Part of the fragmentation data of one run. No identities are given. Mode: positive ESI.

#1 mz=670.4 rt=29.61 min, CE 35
340.3 [0.046], 442.4 [0.067], 453.4 [0.084], 469.4 [0.043],
470.3 [0.149], 496.4 [0.036], 513.4 [0.458], 523.7 [0.046],
524.5 [0.158], 541.4 [1.000], 624.7 [0.035], 625.6 [0.083],
626.5 [0.033], 635.5 [0.033], 642.5 [0.962], 651.9 [0.086],
652.7 [0.258], 653.5 [0.296]

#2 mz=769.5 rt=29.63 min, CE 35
541.6 [0.015], 642.5 [0.014], 653.5 [0.025], 654.7 [0.014],
670.5 [1.000], 724.5 [0.013], 741.5 [0.388], 750.7 [0.050],
751.6 [0.101], 752.6 [0.045], 759.6 [0.026]

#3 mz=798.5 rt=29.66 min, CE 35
289.3 [0.146], 340.2 [0.377], 411.2 [0.844], 459.3 [0.347],
482.5 [0.332], 492.3 [0.172], 510.2 [0.616], 536.3 [0.148],
553.3 [0.739], 563.3 [0.250], 581.4 [1.000], 588.5 [0.133],
607.1 [0.138], 624.5 [0.234], 634.4 [0.150], 652.5 [0.696],
670.6 [0.136], 780.5 [0.575]

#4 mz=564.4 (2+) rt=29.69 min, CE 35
246.2 [0.111], 359.3 [0.062], 385.2 [0.142], 458.3 [0.265],
541.4 [0.076], 555.5 [0.098], 556.1 [0.234], 670.4 [0.705],
671.5 [0.173], 769.5 [0.804], 770.5 [0.224], 854.7 [0.081],
882.6 [1.000], 883.6 [0.341], 953.7 [0.094], 981.7 [0.766],
982.7 [0.319], 999.8 [0.055]

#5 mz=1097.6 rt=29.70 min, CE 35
324.2 [0.119], 395.2 [0.389], 459.3 [0.101], 466.3 [0.174],
494.3 [0.438], 537.5 [0.059], 565.4 [0.429], 608.4 [0.039],
636.4 [0.242], 639.2 [0.059], 654.5 [0.117], 685.5 [0.049],
710.3 [0.135], 764.6 [0.125], 782.5 [1.000], 809.3 [0.174],
880.3 [0.093], 1079.7 [0.055]

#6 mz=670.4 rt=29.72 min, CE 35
340.3 [0.037], 357.3 [0.040], 364.8 [0.052], 425.4 [0.038],
442.3 [0.081], 453.4 [0.087], 470.4 [0.143], 496.4 [0.046],
513.3 [0.465], 523.5 [0.041], 524.4 [0.175], 540.8 [0.176],
541.5 [0.885], 625.4 [0.087], 642.5 [1.000], 651.9 [0.140],
652.7 [0.261], 653.5 [0.335]

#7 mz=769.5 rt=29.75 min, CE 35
378.2 [0.011], 541.3 [0.020], 642.5 [0.018], 652.5 [0.010],
653.4 [0.022], 654.4 [0.012], 670.4 [1.000], 724.6 [0.019],
741.5 [0.415], 750.6 [0.068], 751.5 [0.109], 752.5 [0.056],
759.8 [0.028]

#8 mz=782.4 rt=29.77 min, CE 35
324.2 [0.215], 389.0 [0.179], 395.3 [0.339], 459.4 [0.118],
466.3 [0.342], 493.8 [0.090], 494.4 [0.612], 536.1 [0.172],
537.4 [0.282], 547.4 [0.086], 565.4 [0.620], 608.3 [0.212],
636.5 [0.850], 654.3 [0.990], 685.5 [0.177], 763.9 [0.459],
764.6 [1.000], 772.7 [0.081]

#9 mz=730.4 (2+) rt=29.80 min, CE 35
390.3 [0.230], 414.3 [0.282], 485.3 [0.190], 584.5 [0.583],
632.4 [0.460], 645.6 [0.769], 674.0 [0.389], 712.5 [0.183],
713.4 [0.308], 747.5 [0.285], 828.5 [0.357], 876.5 [1.000],
877.6 [0.189], 975.6 [0.632], 1046.6 [0.735], 1070.6 [0.275],
1161.7 [0.833], 1256.8 [0.289]

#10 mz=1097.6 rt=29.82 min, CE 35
324.2 [0.139], 395.2 [0.386], 459.5 [0.085], 466.3 [0.203],
494.4 [0.516], 537.3 [0.072], 565.3 [0.451], 636.5 [0.259],
639.3 [0.050], 654.4 [0.113], 685.6 [0.048], 710.3 [0.174],
764.5 [0.172], 782.0 [0.095], 782.7 [1.000], 809.4 [0.156],
880.4 [0.087], 1079.6 [0.075]

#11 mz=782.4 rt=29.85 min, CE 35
324.2 [0.257], 389.0 [0.207], 395.3 [0.402], 459.4 [0.112],
466.4 [0.418], 494.3 [0.760], 536.2 [0.266], 537.4 [0.292],
565.3 [0.679], 588.5 [0.111], 608.4 [0.241], 618.5 [0.071],
636.4 [0.930], 654.4 [1.000], 685.6 [0.107], 763.8 [0.444],
764.5 [0.997], 765.3 [0.070]

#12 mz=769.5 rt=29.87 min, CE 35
329.0 [0.013], 378.3 [0.015], 525.4 [0.021], 541.4 [0.027],
542.4 [0.012], 642.7 [0.011], 653.5 [0.026], 654.6 [0.015],
670.5 [1.000], 723.1 [0.011], 724.7 [0.010], 725.6 [0.011],
732.9 [0.014], 741.5 [0.402], 750.6 [0.079], 751.5 [0.145],
752.4 [0.069], 759.7 [0.031]

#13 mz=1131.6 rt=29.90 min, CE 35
411.3 [0.108], 459.4 [0.068], 553.3 [0.077], 579.2 [0.113],
581.4 [0.153], 627.3 [0.066], 650.4 [0.097], 652.4 [0.111],
726.5 [0.101], 797.4 [0.104], 798.6 [0.201], 843.3 [0.107],
869.6 [1.000], 896.4 [0.088], 914.6 [0.153], 985.6 [0.189],
1112.7 [0.104], 1113.7 [0.186]

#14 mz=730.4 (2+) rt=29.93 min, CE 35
390.3 [0.219], 414.3 [0.278], 485.4 [0.190], 584.4 [0.504],
632.4 [0.412], 645.7 [0.712], 674.1 [0.360], 712.7 [0.295],
713.5 [0.226], 721.6 [0.139], 747.5 [0.250], 828.5 [0.264],
876.5 [1.000], 975.6 [0.609], 1046.6 [0.680], 1070.6 [0.309],
1161.6 [0.806], 1256.7 [0.351]

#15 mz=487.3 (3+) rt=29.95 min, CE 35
278.7 [0.458], 357.3 [0.343], 390.3 [0.549], 397.3 [0.419],
414.8 [0.646], 457.4 [0.369], 468.3 [0.360], 469.2 [0.431],
471.4 [0.493], 519.3 [1.000], 520.3 [0.193], 584.4 [0.530],
632.4 [0.330], 674.1 [0.425], 713.5 [0.224], 747.5 [0.621],
828.6 [0.227], 876.5 [0.242]

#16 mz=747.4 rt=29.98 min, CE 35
229.2 [0.126], 303.2 [0.201], 358.2 [0.123], 390.3 [0.652],
397.1 [0.213], 412.3 [0.136], 427.1 [0.563], 445.4 [0.167],
498.2 [0.191], 501.4 [0.122], 519.4 [0.250], 526.2 [0.526],
544.3 [0.111], 583.3 [0.140], 632.4 [1.000], 711.5 [0.147],
729.5 [0.546], 730.4 [0.556]

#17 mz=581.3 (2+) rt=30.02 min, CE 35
187.0 [0.075], 204.2 [0.121], 241.2 [0.055], 286.2 [0.104],
390.3 [0.212], 415.2 [0.076], 488.3 [0.352], 519.4 [0.167],
632.5 [0.098], 643.3 [0.086], 747.6 [0.359], 772.4 [0.191],
859.4 [0.054], 876.5 [1.000], 940.4 [0.254], 958.5 [0.134],
975.6 [0.271], 1015.6 [0.046]

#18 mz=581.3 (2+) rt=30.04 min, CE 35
186.9 [0.074], 204.2 [0.112], 241.2 [0.054], 286.0 [0.116],
390.3 [0.194], 415.1 [0.072], 488.4 [0.350], 519.4 [0.155],
632.4 [0.089], 643.3 [0.084], 747.5 [0.381], 772.5 [0.142],
858.6 [0.047], 876.5 [1.000], 940.4 [0.210], 958.4 [0.140],
975.6 [0.221], 1015.5 [0.049]

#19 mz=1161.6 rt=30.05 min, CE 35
355.0 [0.162], 390.3 [0.235], 454.1 [0.382], 519.4 [0.183],
583.2 [0.236], 632.5 [0.562], 643.3 [0.233], 698.2 [0.684],
747.5 [0.213], 772.4 [0.243], 811.3 [0.330], 841.4 [0.405],
859.4 [0.241], 876.6 [0.203], 940.4 [0.430], 1046.6 [1.000],
1143.6 [0.850], 1144.6 [0.731]

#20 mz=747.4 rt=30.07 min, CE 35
229.0 [0.136], 303.3 [0.212], 358.2 [0.137], 390.3 [0.719],
397.2 [0.157], 412.3 [0.133], 427.2 [0.572], 445.1 [0.212],
498.2 [0.216], 501.3 [0.117], 519.3 [0.253], 526.4 [0.440],
544.3 [0.116], 583.4 [0.133], 632.4 [1.000], 711.4 [0.164],
729.4 [0.616], 730.5 [0.516]

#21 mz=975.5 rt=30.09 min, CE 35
344.2 [0.168], 358.2 [0.153], 390.3 [0.642], 512.2 [0.678],
519.4 [0.240], 526.2 [0.325], 625.2 [0.408], 632.5 [1.000],
637.2 [0.165], 655.4 [0.341], 673.4 [0.255], 736.4 [0.148],
747.4 [0.831], 754.4 [0.544], 772.4 [0.346], 811.4 [0.147],
939.6 [0.282], 957.6 [0.824]

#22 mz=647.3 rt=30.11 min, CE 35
215.0 [0.076], 302.2 [0.067], 316.2 [0.054], 320.2 [0.050],
328.2 [0.101], 397.2 [0.046], 415.2 [0.213], 433.3 [0.124],
436.0 [0.067], 443.2 [0.327], 512.3 [0.128], 530.2 [0.771],
611.3 [0.201], 628.7 [0.432], 629.4 [1.000], 630.4 [0.046],
637.6 [0.298], 638.5 [0.109]

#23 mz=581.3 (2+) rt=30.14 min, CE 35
187.0 [0.065], 204.2 [0.101], 241.1 [0.045], 286.0 [0.137],
390.3 [0.230], 415.2 [0.074], 488.3 [0.346], 519.4 [0.150],
530.2 [0.046], 632.5 [0.093], 643.3 [0.082], 747.4 [0.378],
772.3 [0.207], 858.6 [0.060], 876.6 [1.000], 940.4 [0.203],
958.6 [0.106], 975.6 [0.251]

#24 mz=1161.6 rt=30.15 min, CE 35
390.3 [0.274], 454.1 [0.373], 519.4 [0.162], 583.2 [0.208],
632.5 [0.559], 643.3 [0.273], 698.2 [0.502], 747.5 [0.284],
772.4 [0.280], 811.3 [0.292], 841.3 [0.408], 859.6 [0.258],
876.5 [0.189], 940.4 [0.460], 1046.6 [1.000], 1125.6 [0.188],
1143.6 [0.877], 1144.6 [0.812]

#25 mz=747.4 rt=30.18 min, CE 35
229.0 [0.110], 303.2 [0.206], 358.1 [0.131], 390.2 [0.614],
397.2 [0.168], 412.2 [0.129], 427.3 [0.439], 445.2 [0.176],
498.2 [0.170], 501.3 [0.107], 519.3 [0.249], 526.2 [0.514],
544.3 [0.100], 583.3 [0.128], 632.5 [1.000], 711.5 [0.145],
729.5 [0.538], 730.6 [0.479]

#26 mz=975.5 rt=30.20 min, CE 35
344.1 [0.171], 390.3 [0.574], 397.2 [0.143], 469.0 [0.128],
511.4 [0.133], 512.2 [0.561], 519.3 [0.218], 526.4 [0.236],
586.3 [0.156], 625.4 [0.411], 632.4 [1.000], 655.3 [0.387],
673.4 [0.296], 747.5 [0.807], 754.4 [0.494], 772.5 [0.260],
939.7 [0.212], 957.6 [0.761]

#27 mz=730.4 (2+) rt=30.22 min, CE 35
390.3 [0.266], 414.3 [0.277], 485.3 [0.206], 584.4 [0.539],
632.4 [0.414], 645.6 [0.846], 673.9 [0.379], 712.4 [0.266],
713.3 [0.307], 747.4 [0.276], 828.5 [0.304], 876.5 [1.000],
877.6 [0.190], 975.6 [0.636], 1046.6 [0.701], 1070.6 [0.257],
1161.7 [0.805], 1256.7 [0.377]

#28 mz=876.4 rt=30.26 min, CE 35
303.2 [0.030], 390.3 [0.106], 413.2 [0.066], 469.2 [0.027],
519.4 [0.026], 524.0 [0.027], 526.1 [0.061], 538.2 [0.033],
556.2 [0.038], 614.4 [0.021], 627.3 [0.022], 632.5 [0.410],
637.3 [0.049], 655.3 [0.080], 673.4 [0.034], 747.5 [0.045],
840.5 [0.055], 858.5 [1.000]

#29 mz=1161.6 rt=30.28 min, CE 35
390.3 [0.266], 454.2 [0.340], 583.3 [0.213], 632.4 [0.632],
643.5 [0.203], 698.2 [0.729], 747.6 [0.323], 754.4 [0.174],
772.3 [0.329], 811.4 [0.324], 841.4 [0.397], 859.4 [0.264],
876.5 [0.170], 940.4 [0.469], 1046.7 [1.000], 1125.7 [0.207],
1143.6 [0.901], 1144.6 [0.831]

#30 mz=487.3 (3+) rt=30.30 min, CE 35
278.7 [0.441], 357.4 [0.347], 390.3 [0.510], 397.3 [0.329],
415.0 [0.434], 438.7 [0.154], 457.3 [0.333], 468.3 [0.302],
469.2 [0.635], 471.4 [0.468], 519.3 [1.000], 584.4 [0.586],
632.4 [0.286], 674.1 [0.384], 713.4 [0.238], 747.5 [0.646],
828.5 [0.242], 876.5 [0.262]

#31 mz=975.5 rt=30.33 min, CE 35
344.2 [0.189], 358.2 [0.119], 390.2 [0.634], 487.2 [0.141],
512.0 [0.792], 519.4 [0.234], 526.2 [0.322], 586.4 [0.120],
625.3 [0.461], 632.5 [1.000], 655.4 [0.252], 673.3 [0.289],
747.4 [0.700], 754.5 [0.417], 772.4 [0.309], 939.7 [0.254],
956.4 [0.130], 957.5 [0.897]

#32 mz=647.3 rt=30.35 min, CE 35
215.0 [0.057], 302.2 [0.044], 316.3 [0.033], 320.2 [0.031],
328.3 [0.063], 415.3 [0.134], 432.8 [0.031], 433.4 [0.087],
442.7 [0.033], 443.3 [0.211], 512.2 [0.124], 518.3 [0.073],
530.2 [0.675], 610.1 [0.030], 611.3 [0.142], 629.2 [1.000],
637.4 [0.102], 638.2 [0.097]

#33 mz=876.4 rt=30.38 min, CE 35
303.2 [0.032], 390.3 [0.126], 413.2 [0.059], 469.1 [0.047],
519.4 [0.026], 526.2 [0.054], 538.1 [0.032], 556.3 [0.039],
574.3 [0.019], 627.4 [0.022], 632.4 [0.399], 637.3 [0.041],
655.5 [0.069], 673.3 [0.045], 712.3 [0.026], 747.4 [0.038],
840.5 [0.059], 858.5 [1.000]

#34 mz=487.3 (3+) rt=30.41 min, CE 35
278.7 [0.440], 357.3 [0.312], 390.3 [0.532], 397.3 [0.374],
414.4 [0.195], 415.1 [0.438], 457.4 [0.333], 468.4 [0.311],
469.3 [0.529], 471.4 [0.418], 519.3 [1.000], 584.4 [0.566],
632.4 [0.381], 674.0 [0.291], 713.5 [0.261], 747.5 [0.692],
828.6 [0.253], 876.4 [0.239]

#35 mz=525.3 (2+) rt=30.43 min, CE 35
175.0 [0.090], 288.2 [0.248], 319.4 [0.447], 387.3 [0.639],
494.6 [0.070], 500.4 [1.000], 501.4 [0.162], 507.4 [0.103],
516.5 [0.298], 550.3 [0.533], 551.4 [0.086], 637.5 [0.756],
638.5 [0.169], 663.4 [0.312], 664.5 [0.074], 762.5 [0.265],
763.5 [0.082], 875.6 [0.150]

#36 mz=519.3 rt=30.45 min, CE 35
186.1 [0.040], 204.1 [0.068], 280.1 [0.017], 297.9 [0.027],
303.3 [0.069], 355.2 [0.017], 372.3 [0.012], 373.2 [0.015],
390.2 [0.073], 483.3 [0.108], 489.1 [0.011], 501.4 [1.000],
502.3 [0.026], 510.0 [0.013]

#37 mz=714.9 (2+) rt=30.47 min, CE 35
248.2 [0.176], 557.5 [0.489], 600.0 [1.000], 608.9 [0.174],
656.5 [0.123], 670.6 [0.252], 679.3 [0.114], 696.2 [0.433],
697.2 [0.935], 705.9 [0.251], 785.5 [0.279], 855.4 [0.154],
914.6 [0.321], 1015.7 [0.179], 1163.6 [0.141], 1181.7 [0.226],
1199.6 [0.164], 1216.7 [0.600]

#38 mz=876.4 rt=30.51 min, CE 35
303.2 [0.022], 358.2 [0.020], 390.3 [0.116], 396.1 [0.019],
413.2 [0.066], 469.2 [0.035], 519.4 [0.028], 526.1 [0.059],
538.1 [0.035], 556.4 [0.029], 632.6 [0.408], 637.3 [0.052],
655.3 [0.061], 673.4 [0.039], 712.4 [0.023], 747.5 [0.042],
840.5 [0.060], 858.5 [1.000]

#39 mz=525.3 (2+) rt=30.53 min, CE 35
175.1 [0.113], 288.2 [0.278], 319.4 [0.461], 387.3 [0.689],
388.4 [0.101], 500.4 [1.000], 501.4 [0.195], 507.3 [0.171],
516.0 [0.121], 516.6 [0.315], 550.3 [0.496], 551.4 [0.090],
637.5 [0.769], 638.6 [0.206], 663.3 [0.347], 664.5 [0.083],
762.4 [0.321], 875.6 [0.124]

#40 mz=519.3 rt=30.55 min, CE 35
186.2 [0.035], 204.2 [0.064], 280.1 [0.012], 285.2 [0.012],
298.1 [0.023], 303.3 [0.063], 355.3 [0.024], 372.4 [0.014],
390.4 [0.073], 483.3 [0.114], 501.3 [1.000], 502.3 [0.019],
509.5 [0.016], 510.2 [0.012]

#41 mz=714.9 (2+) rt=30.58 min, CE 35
557.6 [0.455], 599.4 [0.127], 600.1 [0.734], 601.4 [0.142],
656.7 [0.124], 670.4 [0.205], 678.4 [0.132], 679.5 [0.230],
696.5 [0.725], 697.3 [1.000], 706.0 [0.314], 785.7 [0.248],
855.6 [0.155], 914.6 [0.322], 1015.6 [0.172], 1163.7 [0.144],
1181.6 [0.192], 1216.8 [0.400]

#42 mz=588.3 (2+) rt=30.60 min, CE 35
286.0 [0.135], 353.0 [0.118], 390.3 [0.159], 495.4 [0.463],
519.3 [0.138], 541.9 [0.163], 567.8 [0.140], 569.4 [0.222],
570.3 [1.000], 578.6 [0.529], 579.6 [0.138], 632.4 [0.102],
747.5 [0.412], 786.3 [0.097], 890.6 [0.869], 954.6 [0.131],
972.3 [0.149], 989.8 [0.160]

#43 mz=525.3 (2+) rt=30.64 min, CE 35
175.1 [0.095], 288.2 [0.257], 319.2 [0.355], 387.3 [0.584],
500.4 [1.000], 501.4 [0.210], 507.3 [0.253], 508.1 [0.090],
516.4 [0.243], 517.2 [0.118], 550.3 [0.488], 551.4 [0.088],
637.5 [0.683], 638.6 [0.171], 663.4 [0.331], 762.5 [0.299],
763.6 [0.084], 875.5 [0.113]

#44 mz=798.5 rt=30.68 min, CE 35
340.2 [0.504], 411.3 [0.845], 459.3 [0.317], 482.4 [0.483],
510.4 [0.760], 536.4 [0.223], 553.3 [0.852], 563.4 [0.226],
581.4 [1.000], 607.3 [0.185], 624.5 [0.320], 652.4 [0.814],
670.4 [0.207], 681.4 [0.212], 733.5 [0.238], 749.5 [0.231],
779.8 [0.666], 780.6 [0.601]

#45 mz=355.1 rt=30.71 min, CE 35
211.2 [0.018], 267.0 [1.000], 269.1 [0.021], 284.9 [0.162],
309.1 [0.010], 311.2 [0.015], 314.0 [0.011], 327.2 [0.012],
336.2 [0.032], 337.1 [0.130], 338.1 [0.018], 339.0 [0.053]

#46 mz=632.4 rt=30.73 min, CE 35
204.1 [0.198], 243.2 [0.112], 303.3 [0.192], 312.2 [0.189],
330.1 [0.128], 383.1 [0.148], 389.5 [0.140], 390.4 [0.968],
411.3 [0.337], 585.8 [0.126], 587.3 [0.102], 596.1 [0.189],
597.4 [0.117], 613.2 [0.236], 614.3 [1.000], 615.5 [0.091],
622.6 [0.438], 623.5 [0.154]

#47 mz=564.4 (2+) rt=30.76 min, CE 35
246.2 [0.131], 359.2 [0.076], 385.3 [0.141], 458.4 [0.264],
541.5 [0.091], 546.2 [0.147], 555.8 [0.285], 556.5 [0.098],
670.5 [0.654], 671.5 [0.180], 769.6 [0.727], 770.6 [0.219],
854.7 [0.070], 882.6 [1.000], 883.7 [0.344], 953.8 [0.080],
981.7 [0.717], 982.7 [0.300]

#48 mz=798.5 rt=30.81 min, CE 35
340.1 [0.493], 411.3 [0.812], 459.3 [0.260], 482.4 [0.288],
492.4 [0.169], 510.3 [0.715], 536.4 [0.210], 553.4 [0.716],
563.2 [0.267], 581.4 [1.000], 588.3 [0.190], 607.3 [0.140],
624.4 [0.150], 634.4 [0.167], 652.3 [0.723], 749.3 [0.267],
779.6 [0.389], 780.5 [0.814]

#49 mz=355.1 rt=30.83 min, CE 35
211.0 [0.011], 266.3 [0.047], 267.0 [1.000], 269.1 [0.017],
284.9 [0.180], 309.2 [0.018], 310.2 [0.010], 311.2 [0.013],
313.0 [0.011], 314.2 [0.018], 319.1 [0.014], 326.1 [0.014],
327.1 [0.023], 336.3 [0.037], 337.2 [0.124], 338.5 [0.029],
339.1 [0.043]

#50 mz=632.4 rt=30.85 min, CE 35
204.2 [0.212], 243.2 [0.140], 294.1 [0.105], 303.3 [0.168],
312.2 [0.248], 383.2 [0.228], 390.2 [1.000], 401.2 [0.117],
411.2 [0.314], 519.4 [0.131], 585.9 [0.122], 596.4 [0.155],
597.5 [0.105], 613.3 [0.271], 613.9 [0.179], 614.6 [0.874],
622.3 [0.363], 623.2 [0.243]

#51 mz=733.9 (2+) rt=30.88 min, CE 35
546.5 [0.158], 566.4 [0.171], 575.3 [0.390], 579.4 [0.382],
609.9 [0.173], 611.6 [0.197], 619.0 [0.359], 620.4 [0.420],
645.4 [0.213], 654.6 [0.184], 659.5 [0.527], 668.5 [0.834],
716.3 [0.195], 888.6 [0.172], 921.5 [0.407], 1034.7 [1.000],
1102.6 [0.200], 1149.6 [0.310]

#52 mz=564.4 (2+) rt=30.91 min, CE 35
246.2 [0.109], 385.4 [0.123], 458.4 [0.247], 470.3 [0.069],
546.1 [0.127], 554.6 [0.070], 555.4 [0.145], 556.0 [0.222],
670.5 [0.669], 671.6 [0.135], 769.5 [0.711], 770.6 [0.209],
854.7 [0.083], 882.6 [1.000], 883.7 [0.294], 953.7 [0.090],
981.7 [0.686], 982.7 [0.274]

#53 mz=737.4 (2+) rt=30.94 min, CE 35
414.3 [0.304], 584.4 [0.582], 646.5 [0.421], 652.5 [0.806],
680.9 [0.268], 713.5 [0.272], 719.1 [1.000], 720.2 [0.338],
727.7 [0.247], 728.5 [0.348], 761.6 [0.361], 828.5 [0.384],
876.6 [0.250], 890.6 [0.769], 989.5 [0.734], 1060.6 [0.586],
1175.7 [0.673], 1176.7 [0.249]

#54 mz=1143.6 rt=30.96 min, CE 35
324.3 [0.056], 395.3 [0.236], 459.1 [0.085], 466.3 [0.087],
494.4 [0.240], 537.4 [0.059], 565.5 [0.263], 636.5 [0.160],
654.4 [0.061], 667.3 [0.052], 685.5 [0.078], 707.5 [0.141],
738.3 [0.060], 756.3 [0.135], 782.5 [0.525], 853.5 [1.000],
855.4 [0.088], 1125.5 [0.232]

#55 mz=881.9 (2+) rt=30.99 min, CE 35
630.6 [0.110], 639.2 [0.148], 648.1 [0.853], 665.5 [0.452],
769.3 [0.118], 854.7 [0.510], 863.0 [0.143], 864.0 [0.135],
864.8 [0.111], 1098.6 [1.000], 1099.8 [0.269], 1261.7 [0.132],
1375.7 [0.293], 1376.8 [0.121], 1488.8 [0.343], 1490.0 [0.139],
1616.9 [0.214], 1618.0 [0.100]

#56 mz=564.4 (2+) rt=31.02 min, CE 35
246.2 [0.144], 385.1 [0.108], 458.4 [0.293], 541.4 [0.080],
546.1 [0.189], 555.2 [0.156], 556.1 [0.301], 670.5 [0.754],
671.6 [0.221], 769.5 [0.799], 770.6 [0.235], 854.8 [0.125],
882.6 [1.000], 883.7 [0.351], 953.7 [0.113], 981.2 [0.086],
981.8 [0.775], 982.9 [0.281]

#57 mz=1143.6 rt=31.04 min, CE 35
395.2 [0.194], 459.4 [0.079], 466.3 [0.092], 494.3 [0.217],
565.3 [0.308], 636.5 [0.206], 654.4 [0.058], 685.4 [0.128],
707.5 [0.145], 738.3 [0.065], 756.3 [0.108], 764.5 [0.060],
782.5 [0.444], 837.4 [0.080], 853.6 [1.000], 855.3 [0.095],
1125.0 [0.054], 1125.8 [0.202]

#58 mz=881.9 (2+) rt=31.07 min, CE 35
639.3 [0.176], 647.8 [0.574], 648.5 [0.156], 665.5 [0.450],
670.6 [0.129], 705.6 [0.113], 745.3 [0.106], 769.5 [0.209],
854.6 [1.000], 863.2 [0.248], 863.9 [0.130], 864.7 [0.214],
1098.7 [0.836], 1099.7 [0.270], 1375.8 [0.321], 1488.8 [0.351],
1489.9 [0.123], 1616.9 [0.180]

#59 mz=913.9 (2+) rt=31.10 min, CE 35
447.4 [0.090], 704.5 [0.110], 722.5 [0.182], 791.5 [0.683],
807.5 [0.126], 808.8 [0.125], 809.5 [0.443], 874.1 [0.108],
886.9 [0.187], 887.6 [0.224], 891.2 [0.180], 895.4 [0.450],
896.1 [1.000], 896.8 [0.212], 904.1 [0.095], 1000.5 [0.564],
1018.4 [0.328], 1087.3 [0.145]

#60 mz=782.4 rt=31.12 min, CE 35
324.2 [0.141], 395.2 [0.238], 459.3 [0.059], 466.4 [0.147],
494.2 [0.347], 537.4 [0.136], 565.3 [0.362], 608.4 [0.119],
620.4 [0.058], 636.3 [0.500], 654.4 [0.500], 685.6 [0.092],
735.9 [0.059], 745.5 [0.076], 746.4 [0.103], 763.5 [0.464],
764.5 [1.000], 773.6 [0.062]

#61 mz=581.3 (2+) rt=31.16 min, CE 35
187.0 [0.069], 204.1 [0.107], 286.1 [0.116], 390.2 [0.210],
415.2 [0.079], 488.3 [0.329], 519.3 [0.139], 563.1 [0.142],
632.5 [0.083], 643.4 [0.085], 747.5 [0.323], 772.4 [0.180],
858.7 [0.054], 876.6 [1.000], 940.3 [0.223], 958.5 [0.106],
975.6 [0.224], 1015.6 [0.054]

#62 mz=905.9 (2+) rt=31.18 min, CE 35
631.4 [0.472], 706.6 [0.090], 714.4 [0.115], 731.3 [0.124],
775.6 [0.103], 791.5 [0.073], 793.5 [0.316], 813.5 [0.175],
830.6 [0.320], 878.9 [0.068], 883.2 [0.061], 887.3 [0.321],
888.1 [1.000], 1000.4 [0.193], 1018.4 [0.089], 1087.5 [0.052],
1144.5 [0.205], 1162.5 [0.267]

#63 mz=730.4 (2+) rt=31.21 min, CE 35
390.2 [0.218], 414.3 [0.228], 584.4 [0.483], 632.4 [0.425],
645.5 [0.768], 674.1 [0.334], 712.3 [0.337], 713.3 [0.377],
747.5 [0.331], 828.5 [0.347], 876.6 [1.000], 877.7 [0.183],
975.6 [0.574], 1046.7 [0.637], 1047.7 [0.225], 1070.7 [0.252],
1161.6 [0.719], 1256.7 [0.268]

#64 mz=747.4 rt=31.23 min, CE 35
303.2 [0.219], 390.3 [0.527], 397.1 [0.178], 412.3 [0.137],
427.1 [0.500], 445.3 [0.182], 498.2 [0.182], 501.3 [0.113],
519.4 [0.216], 526.2 [0.440], 535.4 [0.497], 583.3 [0.115],
632.5 [1.000], 711.6 [0.151], 728.7 [0.482], 729.5 [0.845],
730.4 [0.498], 737.4 [0.101]

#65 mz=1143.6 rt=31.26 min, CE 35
395.2 [0.181], 466.4 [0.096], 494.4 [0.287], 537.3 [0.060],
565.4 [0.224], 636.4 [0.167], 667.3 [0.057], 685.4 [0.064],
707.5 [0.062], 738.3 [0.057], 756.3 [0.101], 782.7 [0.340],
837.2 [0.054], 853.5 [1.000], 855.3 [0.147], 881.6 [0.044],
1125.0 [0.073], 1125.9 [0.205]

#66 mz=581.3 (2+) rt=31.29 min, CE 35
187.1 [0.090], 204.2 [0.091], 286.2 [0.103], 390.3 [0.226],
415.3 [0.058], 488.4 [0.367], 519.4 [0.190], 563.2 [0.144],
572.6 [0.052], 632.5 [0.080], 643.4 [0.095], 747.5 [0.376],
772.4 [0.172], 858.6 [0.051], 876.5 [1.000], 940.4 [0.215],
958.5 [0.118], 975.6 [0.247]

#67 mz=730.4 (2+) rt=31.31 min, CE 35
390.3 [0.214], 414.4 [0.405], 485.5 [0.196], 584.5 [0.398],
632.4 [0.357], 645.7 [0.668], 674.0 [0.323], 712.3 [0.361],
713.4 [0.322], 747.5 [0.198], 828.5 [0.242], 876.5 [1.000],
975.6 [0.658], 1046.6 [0.618], 1070.5 [0.229], 1161.6 [0.751],
1162.8 [0.219], 1256.7 [0.336]

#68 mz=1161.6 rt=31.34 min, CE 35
454.2 [0.231], 519.4 [0.146], 632.5 [0.433], 643.4 [0.151],
698.3 [0.598], 712.4 [0.169], 747.4 [0.408], 772.4 [0.433],
811.3 [0.258], 841.2 [0.386], 859.5 [0.224], 876.5 [0.208],
940.5 [0.402], 958.5 [0.156], 1046.6 [0.878], 1125.7 [0.232],
1143.6 [1.000], 1144.6 [0.580]

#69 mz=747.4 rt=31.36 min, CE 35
229.1 [0.177], 303.1 [0.182], 358.2 [0.127], 390.3 [0.549],
397.1 [0.138], 427.2 [0.576], 445.0 [0.133], 481.2 [0.121],
498.1 [0.159], 519.4 [0.117], 526.3 [0.332], 535.3 [0.549],
632.5 [1.000], 711.3 [0.211], 728.7 [0.488], 729.5 [0.664],
730.4 [0.564], 737.5 [0.160]

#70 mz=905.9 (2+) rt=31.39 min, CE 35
447.3 [0.111], 630.7 [0.095], 631.5 [0.294], 706.5 [0.099],
714.3 [0.108], 731.6 [0.104], 775.5 [0.107], 790.9 [0.100],
791.6 [0.123], 793.5 [0.223], 813.4 [0.204], 830.5 [0.302],
886.9 [0.120], 887.8 [1.000], 888.6 [0.184], 1000.5 [0.180],
1144.7 [0.136], 1162.5 [0.227]

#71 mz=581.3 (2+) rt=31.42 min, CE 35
187.0 [0.067], 204.1 [0.112], 286.0 [0.117], 390.3 [0.205],
415.1 [0.090], 488.4 [0.338], 519.4 [0.161], 562.4 [0.071],
563.3 [0.161], 572.2 [0.066], 632.5 [0.082], 643.3 [0.085],
747.5 [0.346], 772.3 [0.170], 876.5 [1.000], 940.5 [0.188],
958.5 [0.153], 975.6 [0.265]

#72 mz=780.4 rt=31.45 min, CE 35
251.2 [0.041], 368.4 [0.046], 522.3 [0.219], 532.4 [0.020],
550.3 [1.000], 635.4 [0.142], 645.5 [0.037], 663.4 [0.954],
665.7 [0.022], 681.4 [0.031], 729.4 [0.021], 734.7 [0.036],
743.7 [0.025], 744.5 [0.033], 761.5 [0.032], 762.5 [0.286],
770.6 [0.022], 771.8 [0.026]

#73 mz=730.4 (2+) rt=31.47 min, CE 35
414.4 [0.226], 485.4 [0.214], 584.3 [0.531], 632.4 [0.423],
645.5 [0.881], 674.0 [0.367], 711.7 [0.275], 712.4 [0.260],
713.3 [0.535], 747.5 [0.232], 828.5 [0.315], 876.5 [1.000],
975.6 [0.575], 1046.6 [0.618], 1047.7 [0.217], 1070.7 [0.286],
1161.7 [0.726], 1256.8 [0.278]

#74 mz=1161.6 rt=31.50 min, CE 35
390.2 [0.242], 454.2 [0.172], 598.8 [0.133], 632.4 [0.391],
643.3 [0.175], 697.7 [0.206], 698.5 [0.279], 712.2 [0.143],
772.3 [0.282], 811.3 [0.218], 840.8 [0.187], 841.4 [0.242],
859.5 [0.141], 940.5 [0.318], 958.4 [0.133], 1046.6 [0.978],
1143.6 [1.000], 1144.6 [0.680]

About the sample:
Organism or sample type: Homo sapiens
MS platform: Thermo LTQ XL
Study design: In-gel proteomic characterization of pooled exercise-induced sweat to deepen coverage of the sweat protein content. Pooled sweat was separated on two SDS-PAGE gels with different loading (peptide-based vs protein-based), and gel slices were analysed.
This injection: material: sweat; treatment: exercise on treadmill; method: gel loaded with 2ug_Protein; fraction: gel slice P; chromatography: Reversed phase; Easy-Spray PepMap 50µm x 150µm, 100Å, 2µm
Title: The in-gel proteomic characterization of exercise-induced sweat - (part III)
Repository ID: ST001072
